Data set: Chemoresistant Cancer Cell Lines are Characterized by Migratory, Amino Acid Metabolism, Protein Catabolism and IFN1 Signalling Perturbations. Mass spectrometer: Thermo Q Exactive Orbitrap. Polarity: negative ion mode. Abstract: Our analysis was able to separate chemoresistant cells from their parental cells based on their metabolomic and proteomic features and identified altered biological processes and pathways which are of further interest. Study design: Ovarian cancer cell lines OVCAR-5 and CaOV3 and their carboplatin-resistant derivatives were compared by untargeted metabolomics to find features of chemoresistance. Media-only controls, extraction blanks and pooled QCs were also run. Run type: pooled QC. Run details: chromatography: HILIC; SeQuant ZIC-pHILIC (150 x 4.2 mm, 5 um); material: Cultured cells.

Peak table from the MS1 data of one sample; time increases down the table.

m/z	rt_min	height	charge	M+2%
546.990	7.31	5.1e5	-	-
606.962	7.31	4.9e5	-	-
424.092	7.31	4.8e5	-	-
557.090	7.31	4.7e5	-	-
572.561	7.31	4.6e5	-	-
516.029	7.33	3.0e6	-	-
515.024	7.33	1.5e6	-	-
517.025	7.33	1.2e6	-	-
258.511	7.33	1.1e6	-	-
374.731	7.33	1.0e6	-	-
470.027	7.33	9.4e5	1	49
364.992	7.33	8.2e5	3	-
1096.988	7.33	7.8e5	1	61
1094.988	7.33	5.8e5	1	-
548.990	7.33	5.6e5	2	-
364.326	7.33	4.3e5	3	-
383.733	7.33	4.0e5	-	-
518.026	7.35	1.8e6	1	28
547.488	7.35	5.9e5	-	-
534.954	7.35	4.8e5	-	-
884.488	7.36	4.9e5	-	-
105.936	7.39	3.2e6	-	-
87.045	7.41	2.5e6	-	-
87.045	7.45	2.4e6	-	-
147.066	7.50	1.3e6	-	-
199.884	7.50	5.8e5	-	-
201.882	7.50	5.7e5	-	-
169.873	7.50	4.4e5	-	-
586.206	7.50	4.3e5	-	-
310.778	7.51	8.3e5	-	-
221.845	7.51	7.4e5	-	-
589.198	7.51	6.5e5	-	-
397.712	7.51	4.3e5	-	-
290.814	7.51	4.0e5	-	-
219.848	7.53	1.7e6	-	-
138.056	7.54	4.8e5	-	-
217.850	7.56	1.5e6	-	-
187.839	7.56	5.7e5	-	-
267.090	7.56	4.9e5	-	-
137.035	7.57	5.1e5	-	-
96.935	7.59	2.4e6	-	-
587.201	7.59	1.6e6	-	-
308.780	7.60	1.2e6	-	-
306.782	7.60	9.4e5	-	-
189.837	7.60	5.8e5	-	-
399.710	7.60	4.8e5	-	-
248.023	7.65	4.2e5	-	-
85.029	7.66	4.5e5	-	-
585.203	7.69	1.4e6	-	-
247.999	7.69	1.3e6	-	-
478.623	7.69	8.6e5	-	-
144.030	7.72	1.1e6	-	-
345.126	7.72	4.9e5	-	-
269.960	7.72	4.6e5	-	-
249.997	7.74	6.9e5	-	-
177.022	7.75	2.2e6	1	-
399.665	7.75	2.1e6	-	-
150.056	7.75	1.5e6	-	-
318.724	7.75	1.1e6	-	-
176.056	7.75	8.4e5	-	-
387.177	7.75	7.0e5	1	-
281.087	7.75	5.4e5	-	-
399.062	7.75	4.7e5	-	-
265.965	7.77	2.6e6	1	77
675.388	7.78	1.3e6	1	-
515.327	7.78	1.0e6	1	-
204.033	7.78	7.2e5	-	-
613.388	7.85	2.9e6	1	13
204.087	7.85	8.6e5	-	-
514.324	7.86	3.6e6	-	-
230.139	7.86	2.6e6	1	-
186.150	7.86	1.7e6	-	-
255.088	7.86	1.3e6	1	-
160.098	7.86	1.1e6	-	-
248.150	7.86	4.6e5	-	-
480.199	7.88	5.2e5	-	-
741.497	7.88	4.4e5	-	-
371.218	7.91	4.1e5	-	-
203.002	7.92	1.0e6	-	-
100.985	7.92	4.8e5	-	-
479.196	7.94	1.7e6	-	-
133.991	7.94	1.1e6	-	-
208.028	7.94	7.9e5	-	-
588.204	7.94	5.2e5	-	-
586.328	7.95	5.1e5	1	-
389.691	8.00	1.3e6	-	-
105.936	8.01	3.2e6	-	-
238.756	8.01	8.0e5	-	-
334.657	8.01	6.6e5	-	-
214.798	8.03	3.5e6	-	-
332.659	8.03	1.1e6	-	-
212.800	8.04	2.4e6	-	-
330.662	8.04	9.3e5	-	-
161.884	8.04	6.0e5	-	-
164.035	8.04	4.7e5	-	-
252.087	8.06	1.6e6	-	-
98.934	8.06	1.5e6	-	-
328.664	8.09	4.2e5	-	-
216.795	8.10	2.1e6	-	-
386.698	8.10	5.7e5	-	-
159.887	8.12	7.3e5	-	-
96.935	8.13	2.8e6	-	-
154.014	8.13	5.2e5	-	-
192.033	8.15	5.6e5	-	-
98.934	8.18	1.4e6	-	-
280.025	8.18	5.0e5	-	-
205.070	8.21	6.2e5	-	-
301.732	8.22	4.2e5	-	-
205.868	8.24	4.8e5	-	-
186.040	8.25	7.6e5	-	-
161.045	8.28	6.8e5	-	-
218.793	8.28	5.5e5	-	-
323.694	8.30	7.0e5	-	-
321.696	8.30	6.0e5	-	-
203.854	8.30	4.3e5	-	-
394.660	8.30	4.0e5	-	-
188.035	8.30	4.0e5	-	-
218.067	8.33	1.4e6	-	-
295.768	8.33	1.2e6	-	-
103.040	8.35	3.6e6	-	-
210.916	8.35	7.4e5	-	-
208.918	8.36	8.9e5	-	-
465.180	8.39	4.8e5	-	-
384.700	8.41	6.9e5	-	-
205.852	8.41	5.2e5	-	-
218.563	8.42	6.4e5	2	-
291.098	8.47	5.0e5	-	-
181.017	8.48	3.9e5	-	-
317.999	8.50	1.5e6	1	22
160.061	8.50	1.5e6	-	-
189.034	8.50	1.2e6	-	-
316.001	8.51	1.7e6	-	-
203.814	8.51	3.9e5	-	-
438.133	8.53	6.0e5	1	-
672.437	8.53	5.3e5	1	-
439.214	8.53	4.6e5	-	-
259.119	8.53	4.0e5	-	-
280.025	8.57	4.8e5	-	-
222.097	8.57	4.2e5	-	-
281.099	8.59	2.5e6	1	-
572.211	8.60	7.5e5	-	-
350.254	8.60	4.8e5	-	-
276.799	8.63	2.0e6	-	-
278.797	8.63	9.3e5	-	-
479.159	8.63	4.5e5	-	-
324.035	8.65	7.4e5	-	-
273.839	8.65	5.2e5	-	-
255.873	8.65	4.2e5	-	-
153.052	8.65	4.1e5	-	-
326.124	8.66	6.8e5	-	-
364.770	8.66	3.9e5	-	-
273.124	8.68	1.1e6	-	-
243.080	8.68	6.0e5	-	-
307.141	8.68	4.4e5	-	-
307.053	8.68	4.3e5	-	-
175.047	8.69	2.2e6	2	-
473.833	8.69	5.3e5	-	-
537.932	8.69	5.2e5	-	-
263.098	8.69	4.1e5	-	-
196.072	8.71	1.4e6	-	-
407.007	8.71	9.9e5	-	-
373.083	8.71	9.7e5	-	-
449.000	8.71	5.3e5	-	-
413.023	8.72	2.5e6	1	46
405.010	8.72	1.4e6	-	-
539.930	8.72	7.1e5	-	-
369.033	8.72	7.0e5	-	-
275.837	8.72	6.1e5	-	-
137.072	8.72	6.1e5	-	-
306.104	8.72	5.9e5	-	-
188.062	8.72	4.8e5	-	-
274.801	8.74	1.5e6	-	-
117.034	8.74	9.1e5	-	-
88.012	8.74	6.5e5	-	-
803.436	8.74	5.9e5	1	-
224.802	8.74	4.2e5	-	-
239.076	8.75	4.5e5	-	-
195.033	8.75	4.5e5	-	-
384.901	8.75	3.9e5	-	-
257.994	8.77	4.3e5	-	-
277.017	8.78	6.8e5	-	-
586.206	8.83	3.9e5	-	-
587.201	8.88	1.4e6	-	-
144.030	8.89	1.1e6	-	-
133.050	8.89	3.9e5	-	-
171.041	8.91	4.9e5	-	-
242.012	8.92	4.3e5	-	-
288.109	8.94	8.3e5	-	-
205.812	8.94	4.3e5	-	-
203.067	8.95	6.6e5	-	-
319.769	9.00	7.1e5	-	-
194.045	9.00	5.6e5	-	-
147.066	9.00	4.0e5	-	-
226.840	9.01	1.2e6	-	-
296.099	9.01	5.6e5	-	-
246.804	9.01	4.8e5	-	-
315.773	9.03	9.0e5	-	-
137.908	9.03	5.6e5	-	-
144.066	9.04	2.2e6	1	-
317.771	9.04	1.1e6	-	-
